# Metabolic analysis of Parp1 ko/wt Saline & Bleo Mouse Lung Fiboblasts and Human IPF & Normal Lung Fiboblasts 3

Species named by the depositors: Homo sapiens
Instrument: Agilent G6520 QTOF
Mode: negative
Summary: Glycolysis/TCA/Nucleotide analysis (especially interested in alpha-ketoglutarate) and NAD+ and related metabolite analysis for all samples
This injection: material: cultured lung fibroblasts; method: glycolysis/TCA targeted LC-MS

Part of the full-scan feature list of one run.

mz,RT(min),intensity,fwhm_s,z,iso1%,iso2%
455.238,5.02,8.5e2,18,-,-,-
318.115,5.04,1.5e3,10,-,-,-
375.216,5.05,1.7e3,30,-,-,-
176.044,5.05,1.3e3,40,-,-,-
636.183,5.05,7.7e2,8,-,-,-
197.154,5.07,3.6e3,26,1,17,-
332.264,5.07,9.6e2,21,-,-,-
221.011,5.07,8.8e2,9,-,-,-
125.019,5.09,2.5e3,59,-,-,-
307.247,5.09,2.2e3,5,-,-,-
242.214,5.09,1.5e3,7,-,-,-
245.140,5.09,1.4e3,17,-,-,-
807.499,5.09,7.8e2,13,-,-,-
131.086,5.10,1.8e3,7,-,-,-
171.100,5.10,1.1e3,33,-,-,-
552.329,5.10,9.6e2,21,-,-,-
228.080,5.10,8.6e2,16,-,-,-
465.303,5.10,7.5e2,24,-,-,-
239.161,5.12,2.5e3,18,-,-,-
377.231,5.14,1.5e3,32,-,-,-
414.137,5.14,1.4e3,31,-,-,-
223.169,5.14,1.3e3,11,-,-,-
195.139,5.14,1.2e3,12,-,-,-
706.633,5.14,1.2e3,35,-,-,-
208.071,5.14,9.3e2,27,-,-,-
334.208,5.14,8.8e2,25,-,-,-
201.153,5.14,8.8e2,8,-,-,-
337.237,5.15,1.4e3,26,-,-,-
538.185,5.15,1.1e3,13,-,-,-
235.176,5.15,8.8e2,16,-,-,-
347.009,5.15,7.9e2,34,-,-,-
296.134,5.17,3.5e3,47,-,-,-
171.053,5.17,1.0e3,23,-,-,-
261.185,5.17,9.7e2,17,-,-,-
538.191,5.17,8.7e2,67,-,-,-
361.236,5.19,1.5e3,44,-,-,-
378.090,5.19,1.0e3,60,-,-,-
584.244,5.20,3.0e3,34,-,-,-
117.074,5.20,2.4e3,48,-,-,-
198.072,5.20,2.1e3,56,-,-,-
359.221,5.22,1.1e3,27,-,-,-
790.562,5.22,9.5e2,32,-,-,-
241.081,5.22,8.7e2,42,-,-,-
183.006,5.22,8.6e2,65,-,-,-
456.327,5.22,8.5e2,11,-,-,-
871.536,5.22,7.8e2,28,-,-,-
586.243,5.24,1.3e3,31,-,-,-
247.042,5.24,1.0e3,30,-,-,-
630.384,5.24,7.9e2,29,1,56,-
795.300,5.24,7.5e2,13,-,-,-
241.213,5.25,3.1e3,27,-,-,-
215.163,5.25,2.4e3,34,-,-,-
307.252,5.25,1.4e3,12,1,28,-
201.148,5.25,1.1e3,19,-,-,-
548.270,5.25,9.3e2,40,-,-,-
479.224,5.25,9.2e2,25,-,-,-
790.552,5.25,9.0e2,18,-,-,-
772.524,5.25,7.8e2,38,-,-,-
310.132,5.27,1.9e3,24,-,-,-
267.228,5.27,1.2e3,12,-,-,-
794.525,5.27,1.0e3,12,-,-,-
982.304,5.27,7.9e2,5,-,-,-
277.182,5.29,3.6e3,32,-,-,-
683.591,5.29,1.9e3,92,-,-,-
488.248,5.29,1.5e3,29,-,-,-
341.109,5.29,1.2e3,62,-,-,-
299.002,5.29,9.4e2,52,-,-,-
511.300,5.29,8.2e2,12,-,-,-
614.281,5.30,1.8e3,45,-,-,-
135.008,5.30,1.8e3,19,-,-,-
775.385,5.30,1.2e3,33,-,-,-
556.280,5.30,9.3e2,15,-,-,-
116.974,5.30,9.1e2,9,-,-,-
686.604,5.30,7.5e2,24,-,-,-
213.148,5.32,2.1e3,18,-,-,-
374.176,5.32,1.3e3,49,-,-,-
235.179,5.32,1.1e3,23,-,-,-
512.331,5.32,1.1e3,75,-,-,-
585.250,5.32,9.4e2,37,-,-,-
682.245,5.32,9.1e2,37,-,-,-
271.227,5.34,2.9e3,32,-,-,-
603.958,5.34,1.0e3,29,-,-,-
416.331,5.34,8.5e2,24,-,-,-
680.242,5.35,1.9e3,33,-,-,-
261.060,5.35,1.9e3,104,-,-,-
257.235,5.35,1.8e3,26,-,-,-
369.176,5.35,7.5e2,10,-,-,-
294.173,5.37,1.4e3,11,-,-,-
230.122,5.37,1.2e3,27,-,-,-
388.171,5.39,2.9e3,38,-,-,-
453.176,5.39,2.7e3,62,-,-,-
358.125,5.39,1.4e3,8,-,-,-
1007.999,5.39,1.1e3,82,-,-,-
183.137,5.39,1.1e3,31,-,-,-
872.387,5.39,9.2e2,39,-,-,-
154.022,5.40,2.5e3,17,-,-,-
169.122,5.40,1.6e3,42,-,-,-
455.175,5.40,1.2e3,34,-,-,-
253.140,5.40,9.5e2,10,-,-,-
375.208,5.40,9.4e2,24,-,-,-
172.140,5.40,8.6e2,29,-,-,-
680.574,5.40,8.2e2,9,-,-,-
337.233,5.40,7.9e2,28,-,-,-
682.588,5.42,3.3e3,105,-,-,-
369.186,5.42,8.9e2,16,-,-,-
968.385,5.44,1.2e3,59,-,-,-
209.119,5.44,1.1e3,23,-,-,-
871.384,5.45,2.6e3,43,-,-,-
873.383,5.45,1.1e3,40,-,-,-
183.006,5.45,7.9e2,27,-,-,-
197.067,5.45,7.7e2,17,-,-,-
240.081,5.47,2.6e3,46,-,-,-
644.266,5.47,1.2e3,29,-,-,-
805.371,5.47,1.1e3,29,-,-,-
1128.486,5.47,1.0e3,40,1,48,57
298.998,5.47,1.0e3,10,-,-,-
150.043,5.47,9.0e2,10,-,-,-
89.028,5.47,7.6e2,22,-,-,-
436.158,5.49,8.6e2,32,-,-,-
267.229,5.49,7.6e2,29,-,-,-
335.222,5.50,1.7e3,48,-,-,-
334.208,5.50,1.0e3,10,-,-,-
768.530,5.50,8.7e2,59,-,-,-
190.049,5.50,8.2e2,6,-,-,-
115.072,5.52,1.9e3,35,-,-,-
244.084,5.52,1.7e3,47,-,-,-
862.556,5.52,1.1e3,23,-,-,-
176.989,5.52,1.1e3,91,-,-,-
197.021,5.52,9.8e2,20,-,-,-
796.252,5.52,9.1e2,19,-,-,-
318.213,5.52,8.0e2,14,-,-,-
269.245,5.54,1.4e3,52,-,-,-
275.164,5.54,1.3e3,8,-,-,-
147.084,5.55,1.9e3,36,-,-,-
302.102,5.55,1.7e3,31,-,-,-
969.382,5.55,1.6e3,49,1,48,-
389.185,5.55,1.0e3,16,-,-,-
472.179,5.55,1.0e3,19,-,-,-
208.073,5.55,7.9e2,12,-,-,-
712.278,5.57,2.6e3,75,-,-,-
734.322,5.57,1.7e3,57,1,45,-
167.107,5.57,1.3e3,41,-,-,-
292.227,5.57,9.7e2,7,-,-,-
313.235,5.57,8.6e2,11,-,-,-
967.380,5.59,2.9e3,63,-,-,-
711.281,5.59,2.1e3,44,-,-,-
358.127,5.59,1.8e3,37,-,-,-
216.035,5.59,1.5e3,36,-,-,-
766.535,5.59,9.5e2,16,-,-,-
978.976,5.60,2.2e3,61,-,-,-
172.988,5.60,1.5e3,6,-,-,-
89.024,5.60,7.9e2,27,-,-,-
235.176,5.60,7.7e2,16,-,-,-
326.178,5.60,7.5e2,6,-,-,-
477.220,5.62,2.5e3,57,-,-,-
275.161,5.62,1.5e3,43,-,-,-
572.479,5.62,1.0e3,107,-,-,-
253.139,5.62,8.7e2,17,-,-,-
809.278,5.62,8.2e2,24,-,-,-
317.206,5.65,1.5e3,11,-,-,-
271.225,5.65,1.2e3,14,-,-,-
486.182,5.65,9.4e2,37,-,-,-
357.206,5.65,9.3e2,12,-,-,-
616.278,5.65,8.7e2,51,-,-,-
357.930,5.65,8.1e2,72,-,-,-
185.117,5.67,1.1e3,37,-,-,-
299.000,5.67,8.0e2,12,-,-,-
574.220,5.69,1.6e3,69,-,-,-
138.019,5.69,1.0e3,17,-,-,-
1008.008,5.69,8.3e2,7,-,-,-
481.966,5.69,7.5e2,25,-,-,-
295.071,5.70,1.4e3,13,-,-,-
193.054,5.70,1.3e3,46,-,-,-
795.520,5.70,9.1e2,48,-,-,-
117.018,5.70,8.4e2,6,-,-,-
209.117,5.70,7.7e2,15,-,-,-
575.171,5.72,1.5e3,11,-,-,-
343.227,5.72,7.9e2,13,-,-,-
187.133,5.74,2.1e3,41,1,16,-
305.019,5.74,1.1e3,93,-,-,-
713.279,5.74,1.1e3,36,-,-,-
383.139,5.74,1.1e3,7,-,-,-
994.027,5.74,1.1e3,88,-,-,-
344.135,5.75,3.4e3,26,-,-,-
325.176,5.75,3.3e3,31,1,23,-
450.205,5.77,1.2e3,44,-,-,-
223.019,5.77,9.1e2,15,-,-,-
422.176,5.79,2.2e3,31,-,-,-
221.012,5.79,9.6e2,38,-,-,-
357.214,5.79,7.7e2,36,-,-,-
302.100,5.80,1.8e3,60,-,-,-
807.277,5.80,1.8e3,94,-,-,-
364.188,5.80,1.4e3,18,-,-,-
796.275,5.80,1.1e3,8,-,-,-
176.044,5.80,1.1e3,73,-,-,-
443.187,5.80,9.0e2,51,-,-,-
684.596,5.82,2.3e3,101,-,-,-
240.079,5.82,2.1e3,7,-,-,-
115.071,5.82,1.5e3,6,-,-,-
794.521,5.82,7.7e2,12,-,-,-
